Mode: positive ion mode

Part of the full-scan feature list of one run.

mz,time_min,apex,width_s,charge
154.996,10.74,1.8e1,6,-
285.131,10.74,1.2e1,8,-
158.004,10.75,1.6e1,7,-
159.969,10.75,1.3e1,4,-
111.521,10.76,2.3e1,7,-
595.292,10.77,4.7e1,5,1
577.284,10.77,3.2e1,5,-
336.276,10.77,2.7e1,5,-
617.247,10.77,2.7e1,5,-
139.993,10.79,2.6e1,5,-
452.246,10.79,1.8e1,5,-
113.968,10.80,5.3e1,37,-
478.280,10.81,2.0e1,3,-
128.958,10.82,2.5e1,5,-
184.990,10.82,2.0e1,16,-
159.972,10.83,1.2e1,7,-
182.980,10.84,2.5e1,6,-
241.889,10.85,2.2e1,3,-
158.012,10.85,1.4e1,6,-
492.284,10.86,3.2e1,5,-
184.986,10.86,1.7e1,3,-
112.518,10.86,1.4e1,4,-
111.523,10.88,2.2e1,7,-
348.142,10.88,1.9e1,5,-
186.962,10.89,3.4e1,15,-
130.971,10.94,3.2e1,9,-
115.968,10.94,2.6e1,53,-
111.520,10.94,2.3e1,7,-
520.272,10.95,5.3e1,5,-
110.020,10.96,3.6e1,50,-
128.953,10.96,3.1e1,4,-
143.965,10.96,2.4e1,10,-
154.996,10.96,2.3e1,3,-
111.982,10.96,1.6e1,13,-
117.969,10.96,1.3e1,3,-
595.285,10.96,1.2e1,6,-
279.225,10.98,1.7e1,3,-
139.991,10.99,3.0e1,8,-
155.005,11.02,2.3e1,8,-
506.277,11.03,4.3e1,3,-
527.246,11.04,5.0e1,4,1
558.172,11.05,5.6e1,11,-
1009.505,11.05,3.0e1,6,1
488.261,11.06,3.2e1,4,1
701.390,11.06,1.5e1,2,-
559.180,11.07,4.2e1,3,-
469.236,11.08,4.7e1,7,-
506.269,11.08,4.5e1,5,-
186.964,11.08,3.0e1,11,-
469.244,11.09,5.1e1,9,-
335.254,11.09,3.5e1,8,-
331.145,11.09,1.9e1,4,-
494.320,11.09,1.8e1,5,-
155.009,11.09,1.7e1,4,-
337.281,11.09,4.9e1,7,-
527.239,11.09,3.9e1,8,-
480.311,11.10,3.9e1,5,-
281.086,11.10,1.2e1,4,-
600.179,11.10,1.2e1,4,-
595.304,11.12,1.8e1,4,-
111.525,11.12,1.8e1,4,-
562.193,11.12,1.2e1,2,-
577.270,11.13,4.5e1,7,-
128.954,11.13,2.4e1,9,-
158.006,11.13,1.8e1,11,-
112.518,11.13,1.3e1,7,-
488.259,11.14,2.9e1,4,-
542.320,11.14,1.9e1,5,-
112.966,11.14,1.6e1,9,-
452.246,11.15,4.5e1,9,-
287.643,11.15,2.7e1,5,-
494.331,11.15,2.0e1,6,-
130.973,11.16,2.6e1,2,-
470.247,11.16,1.8e1,11,-
412.219,11.17,3.0e1,10,-
278.636,11.17,1.5e1,4,-
101.072,11.19,1.3e1,4,-
130.966,11.20,1.4e1,5,-
480.303,11.20,3.1e1,5,-
1025.594,11.20,1.3e1,6,-
158.963,11.21,4.5e1,6,-
619.257,11.21,3.2e1,12,-
263.244,11.21,1.8e1,5,-
186.966,11.22,3.0e1,11,-
634.204,11.22,2.7e1,7,-
184.992,11.22,2.3e1,5,-
334.157,11.22,1.3e1,4,-
568.236,11.23,1.6e1,6,-
488.255,11.24,3.9e1,3,-
139.990,11.24,2.6e1,4,-
601.278,11.24,2.3e1,7,-
597.318,11.24,1.3e1,6,-
100.014,11.24,1.2e1,10,-
635.215,11.25,5.5e1,7,-
632.203,11.25,4.4e1,5,-
637.210,11.25,4.3e1,18,-
532.350,11.25,4.0e1,9,-
354.282,11.25,3.3e1,3,-
128.958,11.25,2.0e1,4,-
338.284,11.25,1.9e1,2,-
